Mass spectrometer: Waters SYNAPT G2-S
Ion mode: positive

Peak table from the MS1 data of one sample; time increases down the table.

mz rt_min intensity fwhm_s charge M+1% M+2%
805.665 14.16 1.0e3 42 - - -
807.089 14.22 1.7e3 42 - - -
839.535 14.22 1.3e3 38 - - -
804.616 14.31 1.4e3 51 - - -
731.570 14.31 1.3e3 55 - - -
429.087 14.37 1.4e3 35 - - -
781.089 14.43 1.6e3 21 - - -
805.973 14.43 1.3e3 51 - - -
602.570 14.43 1.3e3 38 - - -
207.033 14.43 1.1e3 47 - - -
805.605 14.51 1.6e3 81 2 87 -
341.018 14.51 1.5e3 30 - - -
712.488 14.51 1.2e3 30 - - -
804.743 14.51 1.1e3 30 - - -
628.548 14.57 1.3e3 42 - - -
743.580 14.57 1.2e3 42 - - -
710.590 14.66 1.6e3 30 - - -
590.621 14.66 1.5e3 33 - - -
729.564 14.66 1.4e3 38 - - -
439.340 14.66 1.3e3 42 - - -
837.514 14.66 1.3e3 60 - - -
731.581 14.72 1.3e3 26 - - -
673.514 14.86 1.5e3 39 - - -
784.844 14.86 1.4e3 30 - - -
783.007 14.86 1.4e3 30 - - -
782.052 14.86 1.3e3 60 - - -
743.570 14.86 1.2e3 35 - - -
764.558 14.93 1.5e3 34 - - -
783.730 15.01 1.7e3 26 3 174 -
845.718 15.01 1.6e3 60 - - -
483.368 15.01 1.3e3 73 - - -
523.471 15.01 1.2e3 60 - - -
783.882 15.07 1.7e3 34 3 146 -
789.466 15.07 1.5e3 21 - - -
838.617 15.07 1.4e3 39 - - -
703.544 15.07 1.4e3 26 - - -
590.621 15.15 1.5e3 21 - - -
696.574 15.15 1.4e3 34 - - -
784.309 15.15 1.2e3 47 - - -
784.210 15.15 1.1e3 26 - - -
